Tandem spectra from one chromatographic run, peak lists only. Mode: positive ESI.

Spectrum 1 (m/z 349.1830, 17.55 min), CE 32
data = {349.1827: 100, 320.9585: 5, 302.9459: 4, 272.9804: 7, 218.8926: 4, 216.8767: 4, 200.8781: 4, 139.0151: 2, 80.9476: 2, 64.9775: 1}

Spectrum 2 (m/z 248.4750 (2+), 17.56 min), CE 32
data = {236.4573: 40, 234.0287: 56, 233.1541: 66, 227.4520: 63, 189.0094: 47, 188.0203: 100, 159.0658: 97, 147.9914: 60, 146.9737: 44, 99.0439: 38}

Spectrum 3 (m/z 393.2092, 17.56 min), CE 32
data = {393.2057: 100, 353.1769: 1, 349.4184: 2, 266.9798: 2, 187.2282: 1, 149.0601: 2, 131.1248: 1, 80.9475: 2}

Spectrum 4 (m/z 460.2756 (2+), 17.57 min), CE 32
data = {520.5120: 14, 399.2193: 14, 382.0313: 13, 282.2787: 10, 265.2720: 15, 264.2684: 100, 237.9886: 11, 97.0286: 20, 91.0391: 18, 85.0285: 18}

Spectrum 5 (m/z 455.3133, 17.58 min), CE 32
data = {455.3152: 100, 343.3241: 2, 315.1555: 2, 184.0735: 3, 86.0967: 3, 80.9477: 3}

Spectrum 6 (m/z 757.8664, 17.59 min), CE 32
data = {594.8892: 3, 291.8084: 4, 237.0787: 3, 210.0791: 3, 184.0734: 100, 184.0365: 6, 125.0000: 8, 86.0964: 10}

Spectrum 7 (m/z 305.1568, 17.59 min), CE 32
data = {305.1578: 100, 290.9622: 12, 234.8993: 8, 220.8838: 46, 219.8753: 14, 218.8680: 35, 203.8796: 10, 202.8734: 28, 201.8661: 12, 67.9351: 11}

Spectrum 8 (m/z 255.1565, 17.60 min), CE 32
data = {230.8914: 23, 227.0255: 25, 223.0939: 22, 216.8899: 22, 212.8804: 86, 209.0139: 21, 196.9553: 30, 87.0806: 100, 80.9482: 89, 76.9328: 56}

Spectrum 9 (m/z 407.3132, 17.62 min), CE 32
data = {407.3136: 100, 216.7899: 1, 138.1542: 1, 80.9478: 1}

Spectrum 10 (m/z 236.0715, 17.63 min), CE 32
data = {207.9664: 18, 189.9568: 20, 176.0221: 38, 175.9961: 15, 174.0063: 69, 130.9441: 18, 125.9718: 34, 108.9592: 16, 107.9616: 100, 83.9298: 17}

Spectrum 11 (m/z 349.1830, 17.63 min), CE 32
data = {349.1826: 100, 320.9610: 5, 302.9468: 4, 272.9813: 8, 218.8896: 4, 216.8727: 3, 200.8782: 4, 139.0160: 2, 82.9444: 1, 80.9478: 1}

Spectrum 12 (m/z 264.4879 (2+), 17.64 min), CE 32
data = {243.4642: 17, 236.4562: 44, 234.9612: 19, 234.4587: 46, 227.9520: 38, 227.4514: 100, 220.4424: 22, 210.8799: 15, 146.9742: 22, 74.9376: 17}

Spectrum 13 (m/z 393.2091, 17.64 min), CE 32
data = {393.2056: 100, 184.0726: 1, 149.0589: 1, 105.0315: 1, 80.9466: 2, 79.0427: 1}

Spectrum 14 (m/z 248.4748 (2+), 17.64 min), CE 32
data = {236.4582: 47, 233.1548: 55, 227.4516: 75, 220.4426: 35, 189.0071: 37, 188.0229: 88, 186.0072: 27, 159.0657: 100, 147.9921: 45, 146.9754: 36}

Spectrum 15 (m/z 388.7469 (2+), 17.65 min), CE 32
data = {364.2392: 34, 363.7383: 23, 363.2382: 52, 357.1490: 9, 293.1501: 10, 287.1516: 12, 286.1465: 26, 256.0043: 17, 184.0735: 100, 86.0963: 14}

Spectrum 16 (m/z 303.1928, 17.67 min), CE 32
data = {275.8497: 39, 274.9065: 100, 257.8419: 24, 256.8914: 34, 244.8899: 67, 232.8886: 43, 218.8906: 76, 216.8726: 65, 200.8781: 41, 80.9479: 29}

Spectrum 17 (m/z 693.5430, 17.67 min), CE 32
data = {693.5425: 100, 409.2710: 1, 353.2468: 3, 341.3042: 2, 184.0734: 2, 77.0656: 1, 77.0545: 3, 71.0856: 1}

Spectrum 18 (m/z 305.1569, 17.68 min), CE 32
data = {305.1576: 100, 290.9625: 12, 234.8995: 8, 220.8839: 45, 219.8755: 12, 218.8680: 35, 203.8797: 9, 202.8733: 29, 201.8654: 12, 67.9350: 10}

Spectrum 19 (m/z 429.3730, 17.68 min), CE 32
data = {219.1385: 7, 205.1224: 11, 191.1066: 13, 177.0914: 10, 165.0912: 100, 163.1120: 20, 149.0965: 10, 80.9477: 10, 71.0857: 8, 57.0700: 9}

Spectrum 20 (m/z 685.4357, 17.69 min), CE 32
data = {685.4310: 100, 371.3217: 1, 345.2438: 1, 302.7777: 2, 238.1344: 1}

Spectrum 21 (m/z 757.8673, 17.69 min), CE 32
data = {598.8935: 3, 439.9182: 2, 405.8727: 2, 339.2920: 3, 185.0757: 3, 184.0733: 100, 125.0002: 7, 86.0964: 10}

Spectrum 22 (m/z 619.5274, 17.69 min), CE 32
data = {619.5284: 100, 302.7759: 4, 264.2705: 4, 107.0837: 3, 95.0858: 2, 93.0706: 2, 81.0695: 2, 69.0393: 2}

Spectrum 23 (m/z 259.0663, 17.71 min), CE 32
data = {245.0508: 100, 227.0499: 8, 219.8756: 17, 218.8683: 15, 215.0401: 98, 201.8678: 7, 201.0244: 8, 197.0302: 15, 185.0297: 34, 167.0188: 12}

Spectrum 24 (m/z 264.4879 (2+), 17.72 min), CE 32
data = {289.9188: 15, 243.4636: 17, 236.4574: 53, 234.4595: 49, 227.9530: 34, 227.4516: 100, 220.4450: 21, 146.9755: 18, 82.0651: 34, 74.9379: 18}

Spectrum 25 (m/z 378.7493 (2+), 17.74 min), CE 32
data = {378.7500: 38, 373.2049: 40, 349.9096: 71, 264.2695: 63, 177.9681: 45, 145.0504: 40, 127.0397: 38, 97.0284: 91, 85.0287: 100, 57.0700: 49}

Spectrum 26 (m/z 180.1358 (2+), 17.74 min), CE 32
data = {163.9771: 45, 159.9822: 15, 151.9880: 26, 149.0227: 14, 145.9666: 100, 144.9588: 13, 133.9778: 31, 127.9561: 41, 120.9794: 13, 83.9299: 15}

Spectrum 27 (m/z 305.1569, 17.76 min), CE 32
data = {305.1579: 100, 290.9619: 13, 234.8997: 8, 220.8839: 48, 219.8750: 14, 218.8682: 41, 203.8800: 11, 202.8733: 33, 201.8661: 13, 67.9350: 11}

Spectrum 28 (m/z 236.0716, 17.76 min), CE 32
data = {207.9674: 19, 176.0232: 36, 175.9987: 24, 174.0061: 76, 130.9434: 17, 127.9676: 23, 125.9717: 35, 108.9596: 21, 107.9615: 100, 83.9299: 21}

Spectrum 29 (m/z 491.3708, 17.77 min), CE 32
data = {491.3753: 100, 252.2721: 6, 90.9764: 4, 82.9451: 5, 80.9482: 8}

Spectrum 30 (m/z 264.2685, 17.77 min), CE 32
data = {264.2680: 100, 234.9619: 16, 227.9518: 38, 210.8808: 16, 209.8780: 22, 146.9747: 34, 128.9645: 14, 96.9375: 25, 74.9374: 23, 57.9353: 15}

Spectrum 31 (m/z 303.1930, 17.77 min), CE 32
data = {275.8463: 42, 274.9049: 100, 257.8425: 31, 256.8907: 34, 244.8900: 71, 232.8948: 27, 218.8904: 97, 216.8741: 59, 200.8777: 44, 80.9480: 34}

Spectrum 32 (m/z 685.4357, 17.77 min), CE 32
data = {685.4313: 100, 368.0284: 1, 345.2359: 2, 266.2764: 2, 265.2711: 8, 264.2706: 6, 253.2709: 1, 184.0723: 3, 109.1018: 1, 80.9474: 1}

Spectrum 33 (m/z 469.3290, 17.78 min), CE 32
data = {469.3321: 100, 455.8876: 2, 329.1708: 12, 302.8113: 2, 203.8809: 3, 203.0696: 3, 202.8744: 2, 189.0169: 6, 171.0054: 2, 80.9480: 4}

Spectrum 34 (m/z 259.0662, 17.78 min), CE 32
data = {245.0506: 100, 227.0517: 11, 219.8753: 19, 218.8686: 18, 215.0400: 99, 201.8668: 8, 201.0242: 7, 197.0293: 16, 185.0294: 30, 167.0193: 9}

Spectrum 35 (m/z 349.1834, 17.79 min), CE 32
data = {349.1827: 100, 320.9626: 5, 302.9464: 4, 272.9829: 8, 218.8907: 4, 216.8752: 4, 200.8783: 4, 139.0146: 2, 80.9476: 1, 64.9776: 1}

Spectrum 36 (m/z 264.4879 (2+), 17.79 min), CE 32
data = {243.4637: 19, 236.9564: 13, 236.4566: 40, 234.9614: 17, 234.4588: 41, 227.9509: 33, 227.4514: 100, 220.4440: 18, 146.9743: 16, 74.9377: 13}

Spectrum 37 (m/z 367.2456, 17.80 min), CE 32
data = {367.2468: 100, 338.9340: 27, 320.9232: 7, 302.8071: 5, 220.8690: 12, 219.8710: 5, 208.8879: 6, 90.9771: 7, 82.9452: 11, 80.9481: 17}

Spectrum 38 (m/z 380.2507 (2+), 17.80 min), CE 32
data = {425.5420: 11, 301.4423: 13, 221.1548: 12, 184.0731: 21, 100.1120: 100, 80.9484: 13, 79.9826: 9, 57.9350: 11}

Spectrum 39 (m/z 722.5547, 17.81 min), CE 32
data = {722.5579: 100, 184.0735: 69, 86.0970: 5, 60.0813: 12}

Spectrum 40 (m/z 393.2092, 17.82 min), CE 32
data = {393.2061: 100, 373.0470: 1, 356.4127: 1, 266.9825: 1, 149.0578: 2, 90.9760: 2, 80.9482: 3}

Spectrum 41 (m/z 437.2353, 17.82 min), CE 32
data = {437.2346: 100, 411.8583: 2, 309.2016: 2, 80.9480: 3, 53.0290: 1}

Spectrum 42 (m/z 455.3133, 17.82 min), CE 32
data = {200.0580: 84, 184.0754: 100, 80.9475: 90}

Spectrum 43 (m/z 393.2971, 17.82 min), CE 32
data = {393.3030: 100, 349.4072: 12, 281.1806: 11, 80.9478: 12}

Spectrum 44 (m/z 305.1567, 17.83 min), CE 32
data = {305.1577: 100, 290.9626: 14, 234.8998: 9, 220.8838: 51, 219.8748: 14, 218.8680: 37, 203.8792: 10, 202.8732: 33, 201.8654: 14, 67.9349: 12}

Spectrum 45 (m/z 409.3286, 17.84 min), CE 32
data = {409.3299: 100, 386.2449: 1, 370.7437: 1, 370.2450: 2, 184.0739: 4, 180.0442: 1, 157.0854: 1, 89.8642: 1, 86.0961: 2, 59.0726: 1}

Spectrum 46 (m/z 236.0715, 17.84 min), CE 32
data = {207.9681: 23, 189.9572: 21, 176.0226: 44, 175.9971: 19, 174.0059: 77, 130.9439: 23, 125.9725: 37, 108.9598: 16, 107.9615: 100, 83.9299: 19}

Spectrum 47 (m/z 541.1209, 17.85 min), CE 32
data = {541.1184: 100, 68.3416: 8, 55.7026: 6}

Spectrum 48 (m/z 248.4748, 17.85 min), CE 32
data = {235.0205: 53, 233.1547: 63, 227.9524: 47, 217.0116: 49, 189.0069: 45, 188.0219: 72, 159.0660: 100, 147.9921: 42, 146.9744: 57, 99.0445: 43}

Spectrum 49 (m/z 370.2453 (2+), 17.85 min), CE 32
data = {370.2466: 100, 322.9524: 24, 311.2941: 55, 310.9324: 12, 304.9403: 22, 264.2679: 12, 256.0022: 42, 202.8732: 16, 184.0732: 53, 86.0965: 16}

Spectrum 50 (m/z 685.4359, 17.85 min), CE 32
data = {685.4325: 5, 502.4972: 2, 264.2675: 8, 184.0735: 100, 125.0000: 8, 104.1064: 3, 86.0965: 13}

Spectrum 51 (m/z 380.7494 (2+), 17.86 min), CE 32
data = {496.2520: 9, 372.2457: 11, 371.7444: 29, 371.2479: 11, 302.7615: 11, 293.1512: 11, 184.0734: 100, 124.9987: 8, 100.1120: 20, 86.0958: 16}

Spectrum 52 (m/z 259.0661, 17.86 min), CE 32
data = {245.0506: 98, 227.0464: 8, 219.8766: 17, 218.8678: 16, 215.0400: 100, 201.8651: 9, 201.0265: 7, 197.0293: 14, 185.0299: 33, 167.0189: 10}

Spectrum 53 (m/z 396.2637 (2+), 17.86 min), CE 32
data = {380.7496: 12, 371.7448: 44, 371.2460: 32, 370.7433: 15, 300.1594: 7, 294.1591: 16, 293.1517: 24, 259.0012: 8, 184.0735: 100, 86.0965: 14}

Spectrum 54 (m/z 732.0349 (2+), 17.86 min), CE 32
data = {732.0356: 33, 522.2643: 13, 521.2650: 23, 520.5085: 10, 502.4984: 8, 472.2840: 10, 471.7853: 9, 264.2685: 11, 184.0735: 100, 104.1071: 13}

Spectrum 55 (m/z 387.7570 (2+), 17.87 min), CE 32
data = {372.2466: 14, 371.7460: 36, 371.2480: 25, 294.1557: 14, 293.6526: 8, 293.1517: 18, 264.2693: 7, 259.0009: 11, 184.0735: 100, 86.0964: 15}

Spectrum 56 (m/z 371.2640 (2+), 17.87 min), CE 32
data = {371.2619: 36, 362.2595: 14, 322.9510: 26, 310.9327: 14, 304.9418: 29, 293.1516: 21, 218.8665: 9, 202.8730: 19, 184.0735: 100, 86.0961: 13}

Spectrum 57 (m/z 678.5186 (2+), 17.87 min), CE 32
data = {580.5379: 30, 579.5350: 100, 523.2638: 24, 522.2640: 92, 521.2650: 85, 341.3049: 32, 313.2735: 31, 264.2683: 20, 184.0734: 55, 95.0857: 13}

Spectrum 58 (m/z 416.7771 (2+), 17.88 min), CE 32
data = {380.7493: 15, 371.7463: 22, 371.2483: 34, 370.7425: 11, 370.2468: 59, 293.1541: 21, 256.0053: 18, 184.0738: 100, 91.0545: 29, 86.0966: 16}

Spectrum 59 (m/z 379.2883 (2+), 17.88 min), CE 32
data = {434.1682: 11, 370.7415: 27, 370.2451: 100, 369.7447: 13, 363.2800: 13, 264.2687: 10, 256.0019: 40, 184.0746: 32, 86.0961: 10, 79.0546: 11}

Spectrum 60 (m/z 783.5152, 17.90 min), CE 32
data = {725.5525: 11, 666.4874: 10, 542.4904: 16, 185.0769: 5, 184.0734: 100, 146.9817: 10, 124.9996: 7, 86.0964: 17}

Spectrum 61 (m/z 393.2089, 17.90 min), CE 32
data = {393.2068: 100, 349.4117: 2, 270.2808: 1, 266.9874: 2, 149.0595: 3}

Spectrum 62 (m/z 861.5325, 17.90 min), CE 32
data = {725.5388: 70, 666.4850: 60, 542.4959: 100, 216.8532: 24, 184.0739: 24, 102.0327: 26, 86.0958: 47}

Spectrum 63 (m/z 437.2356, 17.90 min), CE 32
data = {437.2357: 100, 427.7989: 2, 201.8204: 2, 184.0723: 9, 168.9022: 2, 152.1441: 2, 73.0316: 2}

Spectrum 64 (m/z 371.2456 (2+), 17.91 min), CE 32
data = {324.9499: 24, 322.9517: 100, 312.2951: 15, 311.2951: 46, 310.9324: 44, 304.9417: 79, 292.9207: 19, 220.8841: 26, 218.8672: 24, 202.8731: 52}

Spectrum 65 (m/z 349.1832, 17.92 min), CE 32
data = {349.1829: 100, 338.9677: 1, 320.9593: 6, 302.9455: 6, 272.9825: 7, 268.9921: 1, 218.8898: 3, 216.8709: 4, 200.8799: 4, 139.0151: 2}

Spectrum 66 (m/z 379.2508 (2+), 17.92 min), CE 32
data = {359.4156: 35, 350.9185: 48, 350.4091: 95, 347.1712: 100, 339.0117: 33, 204.9545: 39, 167.7459: 27, 113.7051: 29, 103.6772: 30, 88.0872: 28}

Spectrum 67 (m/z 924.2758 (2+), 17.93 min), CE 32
data = {654.4634: 36, 653.4655: 31, 625.5077: 16, 580.5372: 31, 579.5346: 100, 416.2331: 15, 388.2006: 18, 341.3043: 49, 313.2735: 43, 239.2363: 13}

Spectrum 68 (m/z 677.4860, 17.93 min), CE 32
data = {619.5193: 11, 579.5403: 5, 519.2746: 6, 460.1922: 2, 313.2698: 3, 264.2679: 4, 256.0030: 3, 184.0733: 4, 86.0965: 2, 80.9479: 100}

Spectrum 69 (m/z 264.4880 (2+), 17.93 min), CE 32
data = {289.9197: 14, 243.4661: 16, 236.9548: 15, 236.4571: 42, 234.9594: 14, 234.4597: 41, 227.9521: 35, 227.4514: 100, 220.4437: 24, 146.9753: 18}

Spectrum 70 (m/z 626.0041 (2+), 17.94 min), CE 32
data = {654.4678: 49, 580.5408: 38, 579.5350: 100, 416.2334: 47, 388.1997: 51, 360.2050: 33, 341.3037: 78, 313.2739: 75, 109.1012: 42, 95.0855: 78}

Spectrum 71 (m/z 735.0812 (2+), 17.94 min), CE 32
data = {635.3893: 41, 634.3888: 100, 633.3915: 39, 580.5374: 33, 579.5347: 80, 575.3137: 14, 341.3048: 35, 313.2738: 35, 259.0011: 17, 184.0734: 45}

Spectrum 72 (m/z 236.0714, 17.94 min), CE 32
data = {207.9650: 24, 189.9574: 18, 176.0218: 43, 174.0061: 82, 130.9436: 19, 125.9718: 37, 119.9508: 16, 107.9616: 100, 105.0331: 16, 51.9404: 17}

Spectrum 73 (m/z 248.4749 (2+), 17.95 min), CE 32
data = {236.4552: 32, 234.0300: 48, 233.1564: 37, 227.9543: 39, 227.4523: 100, 220.4449: 41, 188.0232: 57, 186.0082: 34, 159.0642: 74, 146.9752: 34}

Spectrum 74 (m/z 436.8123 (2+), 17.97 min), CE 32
data = {436.8144: 11, 428.3106: 12, 427.8068: 28, 427.3062: 19, 302.8040: 9, 294.1544: 14, 293.1487: 12, 259.0017: 11, 184.0733: 100, 86.0963: 10}

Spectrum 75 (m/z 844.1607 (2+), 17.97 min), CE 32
data = {844.1575: 56, 635.3923: 9, 634.3896: 20, 633.3900: 11, 632.6326: 11, 614.6228: 9, 528.3501: 12, 264.2678: 8, 185.0769: 8, 184.0735: 100}

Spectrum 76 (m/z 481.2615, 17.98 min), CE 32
data = {481.2632: 100, 467.9030: 3, 419.8595: 5, 308.0851: 2, 302.8083: 4}

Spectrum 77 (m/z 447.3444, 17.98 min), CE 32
data = {322.9608: 47, 149.0240: 100, 91.0545: 69}

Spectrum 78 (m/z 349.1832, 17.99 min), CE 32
data = {349.1825: 100, 320.9572: 7, 302.9463: 5, 284.9406: 1, 272.9827: 7, 268.9906: 1, 218.8905: 4, 216.8720: 4, 200.8795: 5, 139.0147: 2}

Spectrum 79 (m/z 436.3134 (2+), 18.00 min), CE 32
data = {442.8271: 10, 427.8063: 32, 427.3043: 22, 426.8111: 49, 300.1616: 10, 291.8068: 10, 258.9981: 11, 256.0040: 11, 184.0736: 100, 86.0965: 15}

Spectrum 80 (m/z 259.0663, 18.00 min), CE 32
data = {245.0508: 98, 227.0477: 9, 219.8770: 20, 218.8685: 19, 215.0401: 100, 201.8663: 7, 201.0254: 8, 197.0296: 13, 185.0292: 30, 167.0196: 10}

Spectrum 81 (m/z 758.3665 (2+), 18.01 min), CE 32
data = {612.9018: 2, 598.8911: 4, 184.0736: 100, 124.9998: 4}

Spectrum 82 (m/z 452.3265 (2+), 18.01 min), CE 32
data = {443.8202: 10, 436.8145: 19, 427.8082: 54, 427.3089: 26, 426.8066: 27, 294.1600: 15, 293.1513: 22, 259.0013: 10, 184.0736: 100, 86.0964: 15}

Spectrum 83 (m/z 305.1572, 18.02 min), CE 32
data = {305.1580: 100, 290.9623: 16, 234.8998: 9, 220.8839: 59, 219.8748: 16, 218.8682: 43, 203.8798: 11, 202.8733: 36, 201.8657: 15, 67.9350: 13}

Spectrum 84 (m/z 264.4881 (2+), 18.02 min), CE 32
data = {289.9182: 14, 243.4667: 20, 236.9558: 16, 236.4568: 44, 234.9615: 18, 234.4596: 40, 227.9522: 33, 227.4519: 100, 220.4440: 22, 146.9745: 19}

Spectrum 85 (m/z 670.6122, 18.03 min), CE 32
data = {670.6027: 100, 302.7871: 1, 74.5173: 1, 74.5075: 2, 74.5006: 1}

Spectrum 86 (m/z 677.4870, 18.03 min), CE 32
data = {619.5386: 7, 308.2666: 10, 307.2638: 14, 184.0733: 14, 80.9480: 100}

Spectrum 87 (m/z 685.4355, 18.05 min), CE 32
data = {685.4343: 100, 184.0732: 4, 116.9661: 1, 86.0967: 1}

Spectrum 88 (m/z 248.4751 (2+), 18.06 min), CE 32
data = {236.4577: 32, 234.0299: 46, 227.9513: 35, 227.4522: 100, 220.4432: 29, 189.0064: 34, 188.0223: 72, 159.0653: 65, 147.9919: 34, 146.9755: 28}

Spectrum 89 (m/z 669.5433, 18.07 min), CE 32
data = {669.5425: 100, 545.5118: 5, 544.4968: 1, 385.2702: 1, 363.2904: 1, 341.3058: 1, 146.9819: 4}

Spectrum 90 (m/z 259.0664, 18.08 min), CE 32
data = {245.0508: 96, 227.0514: 10, 219.8764: 14, 218.8683: 20, 215.0400: 100, 201.0264: 8, 197.0293: 16, 185.0292: 29, 183.0155: 7, 167.0194: 11}

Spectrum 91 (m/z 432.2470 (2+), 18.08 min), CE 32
data = {479.3329: 20, 478.3286: 100, 419.2571: 12, 386.1685: 8, 189.0055: 7, 184.0734: 46, 163.0160: 16, 155.9613: 11, 125.0000: 17, 86.0964: 48}

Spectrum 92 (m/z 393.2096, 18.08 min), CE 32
data = {393.2072: 100, 353.6778: 1, 353.1774: 1, 349.4028: 2, 342.4251: 1, 267.9819: 1, 184.0741: 4, 178.9017: 2, 149.0601: 2, 86.0967: 2}

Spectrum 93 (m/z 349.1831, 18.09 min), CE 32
data = {349.1831: 100, 320.9581: 9, 302.9476: 5, 272.9835: 6, 268.9922: 1, 218.8907: 4, 216.8721: 4, 200.8795: 5, 182.8682: 1, 139.0153: 2}

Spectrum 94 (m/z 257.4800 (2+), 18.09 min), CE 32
data = {224.9879: 33, 219.8814: 23, 218.8818: 41, 217.8814: 38, 210.9719: 100, 202.8852: 52, 196.9557: 79, 194.9775: 39, 180.9608: 84, 125.0271: 47}

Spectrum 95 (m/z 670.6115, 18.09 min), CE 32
data = {670.6097: 100, 74.5072: 3}

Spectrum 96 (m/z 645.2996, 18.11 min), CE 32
data = {645.2924: 19, 465.2354: 100, 302.7688: 3, 286.9904: 59, 268.9823: 2, 190.0014: 2, 124.9379: 3}

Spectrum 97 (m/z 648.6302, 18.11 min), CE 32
data = {648.6237: 96, 280.2626: 12, 262.2534: 100, 76.7351: 10, 67.6593: 9}

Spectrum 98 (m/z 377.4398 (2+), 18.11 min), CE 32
data = {356.4189: 18, 349.9107: 37, 349.4089: 100, 340.9036: 18, 340.4006: 25, 328.4032: 17, 321.3815: 17, 316.9599: 23, 296.9513: 24, 278.9451: 18}

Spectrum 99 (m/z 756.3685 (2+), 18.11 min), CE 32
data = {697.4702: 18, 612.9159: 6, 598.8919: 14, 596.8883: 13, 573.4786: 14, 439.9097: 8, 302.8017: 11, 185.0775: 9, 184.0734: 100, 146.9817: 24}

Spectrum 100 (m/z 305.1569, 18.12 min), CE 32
data = {305.1577: 100, 290.9631: 17, 242.9052: 8, 220.8838: 54, 219.8743: 16, 218.8680: 43, 203.8797: 11, 202.8732: 38, 201.8656: 16, 67.9350: 12}

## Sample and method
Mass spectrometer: Thermo Q Exactive HF-X Orbitrap
Run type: pooled QC
This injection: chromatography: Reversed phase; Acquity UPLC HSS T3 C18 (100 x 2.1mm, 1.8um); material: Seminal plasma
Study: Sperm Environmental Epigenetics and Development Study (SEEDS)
